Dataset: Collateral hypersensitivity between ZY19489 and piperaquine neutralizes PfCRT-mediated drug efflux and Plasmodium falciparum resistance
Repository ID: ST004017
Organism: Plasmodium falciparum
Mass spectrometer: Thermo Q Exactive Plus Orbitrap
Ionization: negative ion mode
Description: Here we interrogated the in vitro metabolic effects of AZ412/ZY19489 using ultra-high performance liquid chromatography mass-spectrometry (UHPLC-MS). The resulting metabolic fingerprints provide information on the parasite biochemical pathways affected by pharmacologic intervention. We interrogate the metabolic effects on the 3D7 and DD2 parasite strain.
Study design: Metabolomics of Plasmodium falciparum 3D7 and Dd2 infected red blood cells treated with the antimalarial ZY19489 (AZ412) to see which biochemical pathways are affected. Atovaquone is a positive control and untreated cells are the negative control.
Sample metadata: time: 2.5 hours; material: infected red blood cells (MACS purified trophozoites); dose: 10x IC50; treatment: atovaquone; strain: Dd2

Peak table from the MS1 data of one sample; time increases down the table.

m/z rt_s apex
334.174 1122 2.2e5
595.397 1122 2.0e5
334.186 1122 1.7e5
527.371 1122 1.5e5
511.376 1122 1.3e5
540.366 1122 1.3e5
526.340 1122 1.3e5
610.408 1122 1.2e5
406.243 1122 1.2e5
508.376 1122 1.1e5
369.226 1122 9.1e4
333.189 1122 8.8e4
472.340 1122 8.7e4
541.350 1122 8.2e4
542.382 1122 6.0e5
334.180 1122 5.1e5
349.196 1122 4.8e5
348.201 1122 2.5e5
326.215 1122 1.8e5
432.220 1122 1.4e5
487.351 1122 1.3e5
526.387 1122 1.2e5
495.381 1122 1.1e5
537.308 1122 1.1e5
313.120 1122 8.0e4
403.231 1123 4.2e5
606.366 1123 4.1e5
361.199 1123 3.0e5
343.132 1123 3.0e5
307.166 1123 2.9e5
534.308 1123 2.0e5
551.334 1123 1.8e5
581.418 1123 1.3e5
279.148 1123 1.3e5
541.387 1123 1.2e5
431.223 1123 1.1e5
518.313 1123 1.1e5
359.228 1123 9.3e4
567.402 1123 9.0e4
313.250 1123 7.9e4
476.226 1123 7.5e4
374.217 1123 1.5e5
428.314 1123 1.4e5
331.225 1124 7.9e4
415.355 1124 1.9e5
267.161 1124 1.8e5
367.297 1125 6.5e5
298.275 1125 4.7e5
457.402 1125 2.5e5
294.244 1125 9.4e4
352.214 1126 3.7e5
425.339 1126 3.3e5
250.182 1126 1.8e5
401.339 1126 2.4e5
298.167 1126 2.1e5
321.182 1126 1.7e5
295.240 1126 1.2e5
374.181 1126 7.1e4
354.193 1127 3.5e5
337.287 1127 2.7e5
368.172 1127 1.0e5
266.104 1127 8.5e4
344.209 1127 1.6e5
283.175 1128 2.2e5
409.344 1128 1.4e5
254.213 1128 1.3e5
332.164 1128 1.0e5
362.181 1128 1.0e5
305.159 1128 7.0e4
469.366 1129 3.8e5
343.233 1129 3.8e5
509.360 1129 2.9e5
396.219 1129 1.9e5
395.222 1129 1.4e5
320.182 1129 9.5e4
319.216 1129 8.3e4
493.366 1129 7.1e4
255.172 1129 2.2e5
523.376 1129 1.2e5
347.205 1129 1.2e5
277.145 1129 1.2e5
347.211 1129 8.8e4
339.146 1129 8.8e4
525.392 1129 8.7e4
362.198 1130 5.8e5
404.281 1130 1.1e5
369.313 1130 1.0e5
346.167 1130 1.4e5
267.208 1131 4.3e5
302.161 1132 9.9e4
284.151 1132 4.9e5
428.350 1132 2.1e5
334.167 1132 1.6e5
269.188 1132 1.3e5
372.251 1132 9.9e4
294.208 1133 3.0e5
330.193 1133 2.8e5
264.161 1133 2.5e5
278.140 1133 2.1e5
299.198 1133 2.0e5
327.266 1133 2.0e5
295.156 1133 1.5e5
269.140 1133 1.3e5
356.228 1133 9.3e4
355.297 1133 9.2e4
296.223 1133 7.9e4
389.288 1133 7.2e4
335.198 1133 2.4e5
390.285 1133 1.5e5
352.286 1133 1.1e5
331.180 1134 1.6e5
522.356 1134 1.1e5
394.977 1134 1.0e5
411.240 1134 9.6e4
337.178 1134 9.0e4
291.208 1134 7.8e4
338.271 1134 1.7e5
354.302 1134 1.3e5
305.188 1134 9.9e4
372.203 1134 9.6e4
310.239 1134 7.0e4
353.050 1135 3.7e5
291.172 1135 2.0e5
336.182 1135 2.0e5
448.327 1135 7.5e4
282.148 1136 1.8e5
473.324 1136 1.4e5
360.182 1136 1.3e5
434.311 1136 9.0e4
252.161 1136 5.2e5
325.214 1136 4.1e5
292.177 1136 2.8e5
536.371 1136 2.3e5
325.178 1136 1.8e5
329.282 1136 1.2e5
344.172 1136 1.0e5
279.161 1136 8.4e4
294.219 1136 8.0e4
487.340 1137 3.0e5
272.151 1137 2.2e5
484.340 1137 1.8e5
467.313 1137 1.4e5
543.366 1137 1.4e5
470.324 1137 8.5e4
345.189 1137 6.5e5
937.243 1137 6.1e5
481.329 1137 3.3e5
523.376 1137 2.3e5
322.164 1137 2.1e5
521.360 1137 1.8e5
313.222 1137 1.8e5
539.371 1137 1.7e5
553.387 1137 1.3e5
373.141 1137 1.2e5
329.170 1137 1.1e5
386.218 1137 1.0e5
309.171 1137 8.9e4
268.229 1137 8.8e4
525.392 1137 7.6e4
374.178 1137 7.3e4
555.366 1137 7.0e4
537.355 1138 2.5e5
341.986 1138 2.2e5
357.277 1138 1.8e5
366.193 1138 1.7e5
451.319 1138 1.1e5
538.387 1138 9.5e4
360.201 1138 8.9e4
301.185 1138 8.8e4
254.213 1138 8.5e4
551.371 1138 8.3e4
557.382 1138 7.7e4
483.345 1138 7.3e4
253.145 1139 7.0e5
341.209 1139 4.8e5
580.470 1139 3.6e5
280.156 1139 2.9e5
350.234 1139 2.6e5
342.193 1139 2.6e5
607.398 1139 1.3e5
429.208 1139 1.3e5
416.228 1139 1.1e5
498.356 1139 1.0e5
519.345 1139 1.0e5
554.382 1139 9.8e4
359.170 1139 9.3e4
592.397 1139 9.2e4
540.402 1139 8.7e4
595.398 1139 8.4e4
430.224 1139 8.3e4
577.387 1139 7.6e4
404.300 1139 7.3e4
550.387 1139 7.3e4
609.414 1139 6.9e4
401.215 1139 4.6e5
310.167 1139 3.0e5
392.209 1139 2.4e5
593.382 1139 1.4e5
277.193 1139 1.4e5
430.204 1139 1.3e5
388.271 1139 1.1e5
384.313 1139 7.9e4
636.497 1140 1.3e5
314.154 1140 7.3e4
257.187 1140 5.2e5
423.287 1140 9.1e4
422.292 1140 7.7e4
385.308 1141 5.5e5
383.292 1141 1.7e5
420.276 1141 1.6e5
293.164 1141 1.5e5
271.156 1141 7.1e4
312.182 1141 7.1e5
375.279 1141 6.9e5
301.214 1141 5.5e5
318.905 1141 3.4e5
467.110 1141 3.0e5
316.908 1141 2.7e5
320.902 1141 1.7e5
566.455 1141 1.6e5
376.177 1141 1.5e5
271.203 1141 1.3e5
292.156 1141 1.2e5
372.276 1141 1.2e5
427.355 1141 1.1e5
337.209 1141 1.1e5
352.250 1141 1.1e5
342.265 1141 8.8e4
406.243 1141 8.6e4
933.232 1141 7.3e4
277.169 1141 7.1e4
453.371 1142 6.7e5
370.224 1142 4.2e5
395.292 1142 3.8e5
308.187 1142 3.8e5
318.229 1142 2.3e5
441.334 1142 1.5e5
360.259 1142 1.4e5
400.308 1142 1.0e5
535.449 1142 9.4e4
393.350 1143 4.0e5
429.298 1143 2.1e5
412.271 1143 2.0e5
309.255 1143 8.3e4
533.433 1143 8.1e4
304.156 1143 7.2e4
299.234 1143 4.3e5
303.193 1143 3.7e5
424.308 1143 3.0e5
328.177 1143 2.6e5
579.403 1143 1.7e5
581.418 1143 1.1e5
483.381 1143 9.7e4
401.339 1144 3.1e5
317.201 1144 7.7e4
470.397 1144 7.5e4
318.185 1144 7.1e5
509.360 1144 3.3e5
382.308 1144 2.5e5
471.381 1144 1.5e5
493.366 1144 1.0e5
345.204 1144 8.9e4
299.150 1144 8.3e4
424.355 1144 8.1e4
426.343 1144 8.1e4
388.246 1145 2.5e5
353.318 1145 2.1e5
524.371 1145 1.7e5
413.339 1145 1.3e5
442.318 1145 9.3e4
443.386 1145 7.4e4
565.423 1145 2.8e5
369.981 1145 1.7e5
426.323 1145 1.4e5
347.181 1145 1.4e5
277.145 1145 1.3e5
360.293 1145 1.2e5
386.328 1145 1.1e5
387.324 1145 1.0e5
265.193 1145 7.2e4
388.233 1146 4.0e5
281.188 1146 2.8e5
310.276 1146 1.5e5
638.954 1146 1.3e5
315.182 1146 1.3e5
362.235 1146 7.2e4
327.230 1147 4.2e5
387.236 1147 1.9e5
330.208 1147 1.5e5
384.196 1147 1.3e5
497.397 1147 1.1e5
336.196 1147 9.4e4
347.211 1147 8.8e4
840.164 1147 8.7e4
335.170 1147 7.9e4
388.197 1147 7.2e4
283.156 1147 1.7e5
262.145 1147 1.7e5
340.286 1147 1.5e5
470.369 1147 8.4e4
376.235 1148 1.7e5
352.286 1148 9.7e4
309.183 1148 1.8e5
409.344 1148 1.6e5
291.185 1148 1.6e5
329.209 1148 1.0e5
352.190 1148 7.8e4
328.233 1148 7.2e4
349.287 1148 7.2e4
365.209 1148 7.2e4
255.208 1149 3.1e5
250.145 1149 2.6e5
251.213 1149 2.3e5
369.248 1149 9.5e4
361.214 1149 8.6e4
304.213 1149 7.9e4
445.188 1150 5.8e5
304.192 1150 1.5e5
393.240 1150 1.4e5
422.365 1150 1.2e5
525.392 1150 2.7e5
308.260 1150 2.3e5
511.376 1150 2.2e5
322.276 1150 1.2e5
375.197 1150 8.8e4
540.402 1150 8.8e4
485.360 1151 7.0e5
359.256 1151 7.0e5
338.271 1151 5.8e5
324.182 1151 2.9e5
345.240 1151 1.5e5
304.169 1151 1.5e5
278.153 1151 1.2e5
357.313 1151 1.2e5
527.407 1151 1.1e5
542.418 1151 1.1e5
498.392 1151 1.0e5
376.193 1151 1.0e5
482.386 1151 9.6e4
552.402 1151 9.1e4
507.344 1151 8.9e4
362.230 1151 8.1e4
348.218 1151 6.1e5
347.205 1151 5.2e5
335.211 1151 4.1e5
291.172 1151 4.0e5
250.218 1151 2.3e5
469.329 1151 1.8e5
524.407 1151 1.7e5
541.387 1151 1.5e5
368.209 1151 1.4e5
267.172 1151 1.4e5
337.209 1151 1.3e5
567.403 1151 7.4e4
251.129 1151 6.9e4
368.318 1152 6.1e5
553.387 1152 6.1e5
397.308 1152 3.3e5
335.198 1152 1.6e5
370.235 1152 1.3e5
539.371 1152 1.3e5
593.418 1152 1.1e5
592.434 1152 1.1e5
497.360 1152 7.5e4
398.219 1152 7.3e4
334.251 1152 7.2e5
300.182 1152 5.5e5
416.228 1152 5.3e5
372.220 1152 3.0e5
415.231 1152 2.6e5
317.201 1152 2.3e5
415.355 1152 2.0e5
621.413 1152 1.8e5
346.180 1152 1.5e5
591.403 1152 1.0e5
537.355 1152 9.8e4
381.313 1152 9.3e4
471.261 1152 8.8e4
609.413 1152 8.3e4
367.224 1153 1.5e5
319.198 1153 7.9e4
566.418 1153 7.6e4
371.219 1153 7.1e4
329.245 1154 5.3e5
444.973 1154 2.6e5
933.232 1154 8.3e4
319.203 1154 7.8e4
290.153 1154 7.6e4
321.255 1154 7.5e4
316.169 1154 2.2e5
254.213 1154 1.7e5
434.311 1154 1.7e5
467.612 1154 1.0e5
433.314 1154 7.8e4
318.166 1154 7.4e4
402.206 1154 6.9e4
319.216 1155 4.9e5
252.197 1155 2.8e5
293.176 1155 2.2e5
302.234 1155 1.8e5
